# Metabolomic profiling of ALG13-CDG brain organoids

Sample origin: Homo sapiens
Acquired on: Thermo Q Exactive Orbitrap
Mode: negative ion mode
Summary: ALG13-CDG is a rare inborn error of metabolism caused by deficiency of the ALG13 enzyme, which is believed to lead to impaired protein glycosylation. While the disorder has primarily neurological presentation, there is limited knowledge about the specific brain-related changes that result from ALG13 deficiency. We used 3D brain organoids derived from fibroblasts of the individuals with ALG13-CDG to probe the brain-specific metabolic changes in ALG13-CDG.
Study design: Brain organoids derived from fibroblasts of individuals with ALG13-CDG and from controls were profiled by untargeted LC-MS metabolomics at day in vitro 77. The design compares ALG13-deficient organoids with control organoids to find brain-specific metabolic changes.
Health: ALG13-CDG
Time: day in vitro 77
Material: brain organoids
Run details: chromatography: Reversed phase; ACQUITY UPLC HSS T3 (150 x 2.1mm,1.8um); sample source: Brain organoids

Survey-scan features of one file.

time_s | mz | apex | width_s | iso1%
705 | 186.974 | 5.8e5 | 49 | -
707 | 103.040 | 1.3e7 | 56 | -
707 | 117.056 | 1.0e7 | 3 | -
708 | 340.070 | 2.0e6 | 9 | 12
709 | 130.944 | 1.4e7 | 12 | -
709 | 160.062 | 9.8e5 | 10 | -
709 | 171.078 | 7.6e5 | 9 | -
710 | 114.020 | 8.5e6 | 3 | -
710 | 119.035 | 5.4e6 | 14 | -
712 | 199.059 | 1.5e6 | 9 | 8
713 | 114.020 | 1.2e7 | 7 | 4
713 | 146.046 | 2.5e6 | 12 | -
713 | 158.025 | 7.5e5 | 8 | -
713 | 228.049 | 8.9e5 | 9 | -
716 | 218.097 | 1.4e6 | 3 | -
717 | 317.057 | 5.6e6 | 19 | -
717 | 218.097 | 2.8e6 | 6 | -
718 | 338.062 | 5.7e5 | 12 | -
719 | 281.099 | 1.1e6 | 12 | -
719 | 382.109 | 7.3e5 | 11 | -
719 | 339.039 | 6.1e5 | 17 | -
720 | 219.101 | 2.3e6 | 11 | -
720 | 328.101 | 1.9e6 | 10 | 16
720 | 71.050 | 8.7e5 | 3 | -
720 | 319.027 | 6.3e5 | 12 | -
720 | 300.106 | 1.6e7 | 11 | 11
720 | 316.080 | 5.4e6 | 10 | 10
720 | 306.119 | 1.9e6 | 10 | 15
721 | 146.082 | 6.1e6 | 11 | 7
721 | 459.196 | 3.0e6 | 7 | 20
721 | 88.041 | 2.4e6 | 10 | -
721 | 129.056 | 8.3e6 | 3 | -
722 | 318.028 | 6.2e6 | 12 | 7
722 | 240.085 | 5.8e5 | 10 | -
722 | 254.080 | 4.5e6 | 12 | 10
722 | 320.134 | 1.5e6 | 11 | -
722 | 159.066 | 1.2e6 | 14 | -
722 | 342.116 | 9.1e5 | 11 | -
723 | 96.970 | 9.6e6 | 6 | -
723 | 119.035 | 6.3e6 | 38 | -
723 | 218.098 | 3.4e6 | 6 | -
724 | 218.110 | 3.4e6 | 5 | -
725 | 211.059 | 6.2e5 | 10 | -
725 | 111.045 | 5.9e5 | 12 | -
728 | 364.081 | 9.8e6 | 10 | 13
728 | 218.112 | 7.5e5 | 12 | -
728 | 386.064 | 7.0e5 | 10 | -
728 | 218.110 | 1.3e6 | 10 | -
728 | 599.313 | 5.9e5 | 10 | 34
729 | 96.970 | 9.8e6 | 3 | -
731 | 171.066 | 1.1e6 | 40 | -
732 | 96.970 | 9.5e6 | 5 | -
732 | 212.075 | 8.6e6 | 57 | -
732 | 155.002 | 7.0e6 | 6 | -
732 | 200.166 | 1.5e6 | 101 | 12
732 | 186.077 | 6.0e5 | 28 | -
733 | 130.944 | 1.2e7 | 3 | -
735 | 147.066 | 3.5e6 | 38 | -
735 | 111.009 | 2.4e6 | 11 | -
735 | 414.098 | 1.7e6 | 10 | 18
735 | 346.055 | 1.7e7 | 14 | 11
735 | 412.082 | 6.5e5 | 11 | -
736 | 130.944 | 1.2e7 | 4 | -
737 | 693.119 | 7.3e5 | 11 | 23
739 | 130.944 | 1.3e7 | 8 | -
739 | 78.959 | 1.3e6 | 2 | -
739 | 428.059 | 7.5e5 | 14 | -
739 | 496.269 | 5.8e5 | 14 | 22
739 | 320.062 | 5.7e5 | 35 | -
740 | 444.033 | 6.3e5 | 14 | -
742 | 78.959 | 1.3e6 | 5 | -
743 | 99.045 | 3.6e6 | 55 | 6
747 | 198.017 | 5.6e6 | 13 | 4
747 | 259.022 | 1.7e6 | 31 | -
747 | 127.040 | 1.1e6 | 66 | -
747 | 227.041 | 7.5e5 | 108 | -
747 | 218.140 | 9.8e6 | 90 | 12
747 | 96.970 | 8.3e6 | 3 | -
747 | 172.098 | 3.3e6 | 149 | -
747 | 114.093 | 3.0e6 | 87 | -
747 | 183.028 | 2.4e6 | 40 | 7
747 | 141.056 | 8.3e5 | 47 | -
750 | 147.030 | 1.4e6 | 4 | -
751 | 130.944 | 1.2e7 | 5 | -
751 | 155.002 | 7.2e6 | 17 | -
752 | 212.075 | 1.1e7 | 21 | -
754 | 96.970 | 8.4e6 | 91 | -
754 | 130.944 | 1.2e7 | 8 | -
754 | 113.025 | 9.0e5 | 27 | -
757 | 147.030 | 1.1e7 | 9 | 5
757 | 134.073 | 7.9e5 | 9 | -
758 | 229.033 | 1.7e6 | 10 | 8
758 | 71.014 | 1.2e6 | 13 | -
758 | 178.062 | 1.4e6 | 9 | 9
759 | 122.061 | 5.8e5 | 374 | -
760 | 181.051 | 1.0e7 | 12 | 10
760 | 144.067 | 1.9e6 | 35 | -
760 | 115.004 | 2.9e6 | 14 | 5
761 | 130.944 | 1.2e7 | 3 | -
762 | 135.045 | 5.8e5 | 19 | -
763 | 141.056 | 1.0e6 | 14 | -
764 | 119.035 | 5.3e6 | 17 | -
764 | 188.093 | 1.3e6 | 41 | 10
764 | 101.025 | 1.7e7 | 12 | -
764 | 175.098 | 5.6e5 | 60 | -
766 | 141.056 | 1.1e6 | 5 | -
768 | 130.944 | 1.2e7 | 5 | -
769 | 155.002 | 7.5e6 | 49 | -
769 | 222.077 | 8.6e5 | 11 | 11
771 | 174.023 | 6.5e5 | 13 | -
775 | 130.944 | 1.3e7 | 19 | 1
775 | 158.119 | 5.5e6 | 162 | -
775 | 154.088 | 4.1e6 | 63 | -
775 | 169.048 | 3.6e6 | 57 | -
775 | 169.018 | 1.4e6 | 208 | -
775 | 108.996 | 1.3e6 | 117 | -
777 | 141.056 | 1.2e6 | 14 | -
780 | 176.039 | 3.3e6 | 10 | 7
780 | 143.072 | 2.1e6 | 18 | -
780 | 157.051 | 5.6e5 | 34 | -
783 | 103.004 | 6.5e6 | 16 | 3
783 | 119.035 | 5.0e6 | 9 | -
784 | 117.056 | 1.2e7 | 3 | -
785 | 254.078 | 9.3e6 | 10 | 11
787 | 117.056 | 1.8e7 | 2 | 6
787 | 189.041 | 7.5e5 | 10 | -
788 | 158.082 | 2.1e6 | 39 | 9
788 | 141.056 | 1.1e6 | 13 | -
788 | 274.166 | 8.3e5 | 22 | 19
788 | 156.103 | 3.5e6 | 156 | -
789 | 117.019 | 1.1e7 | 5 | -
789 | 94.981 | 2.9e6 | 193 | -
790 | 130.944 | 1.2e7 | 14 | -
793 | 112.986 | 1.1e7 | 14 | -
793 | 254.065 | 5.8e5 | 9 | -
794 | 172.062 | 1.5e7 | 10 | 7
797 | 141.056 | 8.0e5 | 2 | -
797 | 119.035 | 4.6e6 | 8 | -
797 | 221.004 | 9.1e5 | 14 | -
797 | 275.088 | 7.1e5 | 20 | -
798 | 257.028 | 1.1e6 | 9 | -
799 | 212.075 | 1.5e7 | 47 | -
799 | 73.030 | 6.1e6 | 14 | 3
799 | 145.992 | 5.1e6 | 11 | 4
799 | 99.009 | 4.1e6 | 14 | 6
799 | 199.023 | 3.9e6 | 13 | 6
799 | 250.039 | 2.5e6 | 10 | 10
799 | 119.024 | 2.1e6 | 13 | -
799 | 139.001 | 1.4e6 | 13 | -
799 | 178.018 | 1.3e6 | 10 | -
799 | 216.945 | 1.1e6 | 13 | -
799 | 150.056 | 9.0e5 | 216 | -
799 | 141.056 | 8.6e5 | 9 | -
799 | 118.023 | 1.1e7 | 5 | 1
801 | 212.911 | 5.3e6 | 4 | -
801 | 200.039 | 6.8e5 | 13 | -
802 | 261.073 | 2.5e6 | 18 | 11
802 | 231.012 | 1.5e6 | 10 | 8
802 | 213.911 | 6.4e5 | 14 | -
802 | 226.979 | 4.8e6 | 9 | -
802 | 87.047 | 8.8e5 | 10 | 11
802 | 252.994 | 8.7e5 | 9 | -
803 | 252.088 | 9.2e5 | 13 | 15
804 | 116.929 | 1.5e7 | 2 | -
804 | 119.035 | 4.6e6 | 2 | -
804 | 194.989 | 1.8e6 | 14 | -
804 | 318.094 | 6.6e5 | 13 | -
804 | 112.988 | 5.6e5 | 6 | -
805 | 611.146 | 6.4e6 | 13 | 20
805 | 633.127 | 7.9e5 | 14 | 24
806 | 130.944 | 9.4e6 | 6 | -
806 | 133.014 | 5.5e6 | 23 | -
806 | 119.035 | 5.2e6 | 2 | -
806 | 174.986 | 1.8e6 | 13 | -
806 | 188.057 | 5.6e5 | 14 | -
806 | 247.057 | 2.2e6 | 17 | 8
808 | 116.929 | 1.4e7 | 4 | -
808 | 212.075 | 1.2e7 | 3 | -
809 | 119.035 | 4.7e6 | 2 | -
809 | 185.082 | 8.7e5 | 14 | -
810 | 305.068 | 1.5e6 | 9 | 25
811 | 133.014 | 7.4e6 | 4 | -
812 | 338.066 | 9.5e5 | 11 | -
813 | 258.207 | 5.7e5 | 59 | -
813 | 99.007 | 5.7e5 | 110 | -
813 | 116.929 | 1.8e7 | 15 | -
813 | 196.013 | 1.5e6 | 13 | -
814 | 130.944 | 1.0e7 | 3 | 1
814 | 115.040 | 9.3e6 | 8 | -
814 | 87.047 | 6.5e5 | 8 | -
814 | 304.061 | 7.1e5 | 15 | -
815 | 119.035 | 5.2e6 | 19 | -
817 | 132.030 | 4.2e6 | 4 | -
817 | 78.959 | 1.5e6 | 27 | -
817 | 274.961 | 6.2e5 | 10 | -
817 | 210.029 | 3.5e6 | 14 | 4
818 | 175.036 | 6.9e6 | 12 | 5
819 | 236.023 | 1.4e6 | 13 | 9
820 | 115.040 | 1.5e7 | 8 | -
820 | 190.055 | 1.4e7 | 10 | 7
